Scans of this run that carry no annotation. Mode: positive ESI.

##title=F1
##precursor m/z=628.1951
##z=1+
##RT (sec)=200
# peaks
[73.0469,241]
[207.0290,70]
[223.0643,290]
[267.0001,156]
[281.0510,226]
[297.0789,33]
[341.0181,208]
[355.0685,1000]
[371.1005,207]
[429.0834,142]
[445.1172,34]

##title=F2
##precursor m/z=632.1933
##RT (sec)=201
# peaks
[45.0188,382]
[73.0454,355]
[75.0416,227]
[211.0288,346]
[224.0707,203]
[225.0567,198]
[281.0496,246]
[283.0392,357]
[284.0450,272]
[343.0043,621]
[344.0045,438]
[355.0615,198]
[356.0755,468]
[357.0710,1000]
[358.0675,630]
[359.0638,604]
[363.1986,269]
[373.0984,640]
[382.9044,280]
[431.0858,264]
[433.0865,508]
[593.1200,614]

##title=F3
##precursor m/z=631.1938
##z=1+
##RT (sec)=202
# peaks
[73.0478,237]
[103.0567,166]
[149.0637,176]
[223.0888,134]
[224.0629,527]
[225.0645,332]
[268.9893,187]
[282.0520,203]
[283.0452,358]
[284.0501,443]
[300.0677,188]
[327.9847,125]
[344.0227,365]
[355.0771,329]
[356.0730,583]
[357.0729,1000]
[358.0641,726]
[371.0905,330]
[372.1176,168]
[401.9900,167]
[431.0749,255]
[553.8401,125]

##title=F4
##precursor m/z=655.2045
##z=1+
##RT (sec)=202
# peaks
[45.0433,513]
[73.0562,100]
[85.0985,107]
[87.0496,212]
[133.0825,134]
[177.1151,208]
[198.1793,120]
[309.2725,246]
[310.2730,153]
[311.2910,1000]
[311.3434,109]
[312.3004,176]
[324.8731,134]
[413.3788,114]
[569.3169,171]
[581.2164,241]
[581.3023,100]
[595.4028,106]
[621.1868,97]
[637.0386,121]
[637.4597,101]
[638.2919,278]

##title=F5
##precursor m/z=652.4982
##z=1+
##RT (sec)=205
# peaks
[45.0396,87]
[89.0655,170]
[121.0410,46]
[133.0866,406]
[138.9288,44]
[180.1404,37]
[221.1332,52]
[229.1345,55]
[230.0711,133]
[296.1346,35]
[305.3789,44]
[309.2776,1000]
[309.3670,66]
[311.8566,42]
[340.0461,42]
[340.3630,38]
[361.2804,35]
[403.0727,38]
[514.6019,38]
[516.6630,39]
[533.0661,53]
[576.8683,37]

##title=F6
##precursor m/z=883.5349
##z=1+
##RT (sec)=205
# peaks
[57.9971,655]
[117.8957,510]
[163.1448,578]
[214.7841,1000]
[351.7242,506]
[374.4230,628]
[479.0015,451]
[539.6979,450]
[553.1110,535]
[590.6631,460]
[603.8317,518]
[644.9621,491]
[645.8887,455]
[646.1821,723]
[677.4250,532]
[681.0329,450]
[718.7010,662]
[718.9936,456]
[758.0786,451]
[796.8516,450]
[844.2170,469]
[878.1323,491]

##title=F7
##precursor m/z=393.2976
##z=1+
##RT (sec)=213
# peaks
[43.0565,536]
[58.0756,321]
[69.0669,236]
[69.0899,130]
[71.0812,168]
[72.0913,161]
[81.9165,88]
[113.9305,107]
[149.0262,311]
[149.1716,94]
[150.0239,1000]
[150.0584,297]
[151.0299,148]
[151.0531,144]
[220.9300,101]
[254.3176,88]
[263.1611,89]
[289.0529,92]
[314.8704,146]
[341.8719,102]
[347.3211,94]
[393.3013,641]

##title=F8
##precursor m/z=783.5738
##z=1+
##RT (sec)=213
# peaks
[72.9089,69]
[133.0755,71]
[203.0755,160]
[284.9527,75]
[319.1951,110]
[389.4418,64]
[393.2980,1000]
[393.4431,92]
[394.2996,194]
[395.4507,80]
[408.1616,68]
[413.2624,381]
[414.2618,132]
[421.7438,92]
[447.8793,63]
[519.9174,132]
[681.4808,98]
[701.2195,69]
[709.4126,64]
[735.9931,193]
[736.1107,74]
[741.6509,147]

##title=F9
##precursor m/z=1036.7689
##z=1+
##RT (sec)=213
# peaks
[45.0467,86]
[48.9204,59]
[89.0644,160]
[133.0807,332]
[133.1136,69]
[141.1634,198]
[158.9723,112]
[229.8815,68]
[265.1642,143]
[385.3645,97]
[463.9086,68]
[580.2372,59]
[659.7045,60]
[764.6939,63]
[784.5760,60]
[786.9729,145]
[831.0162,59]
[840.3745,64]
[871.1310,77]
[910.6998,100]
[1019.7443,377]
[1036.7600,1000]

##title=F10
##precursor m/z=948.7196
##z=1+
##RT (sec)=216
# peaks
[75.0321,112]
[184.1090,107]
[187.1102,109]
[230.9283,115]
[259.1671,426]
[341.3399,228]
[397.2310,389]
[441.2701,154]
[491.4199,108]
[540.8193,266]
[594.4799,107]
[618.7335,159]
[671.9045,102]
[689.3536,156]
[763.3859,350]
[763.4539,169]
[817.2491,107]
[917.5109,102]
[924.1907,235]
[927.9611,103]
[931.6680,426]
[948.7251,1000]

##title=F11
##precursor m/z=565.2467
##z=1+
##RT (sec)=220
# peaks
[57.0660,396]
[66.9335,142]
[147.1159,158]
[175.0056,104]
[215.1430,102]
[223.0513,896]
[271.2095,175]
[273.2355,112]
[279.1111,430]
[297.1325,129]
[309.2755,141]
[335.1714,125]
[349.1110,99]
[397.0658,130]
[400.3081,162]
[428.1999,111]
[453.1174,591]
[479.2709,109]
[509.1847,1000]
[510.1654,111]
[530.8701,397]
[565.2532,125]

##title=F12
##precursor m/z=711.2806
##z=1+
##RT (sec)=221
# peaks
[89.0576,121]
[90.0663,56]
[90.9686,94]
[134.0099,60]
[156.0217,60]
[156.8957,51]
[210.1401,127]
[217.0886,52]
[248.1917,51]
[258.7079,49]
[311.7152,51]
[383.7294,116]
[421.3954,64]
[453.5135,55]
[566.2253,61]
[622.3124,59]
[643.2953,1000]
[643.8828,74]
[644.3068,67]
[644.8417,54]
[646.5094,49]
[704.3443,49]

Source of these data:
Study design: Urine metabolomics of patients with minimal change disease and focal segmental glomerulosclerosis compared with healthy controls, to understand glomerular disease pathophysiology. These runs are pooled urine samples per group acquired for MS/MS in positive mode.
Preparation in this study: Urine frozen at -80 C; analysed by Q-TOF LC-MS/MS in positive mode; pooled group samples injected at two volumes.
This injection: run type: pooled QC; method: Q-TOF LC-MS/MS positive mode
Title: Metabolomics Workbench ST000329 - GNPS - Minimal change disease and focal segmental sclerosis in urine
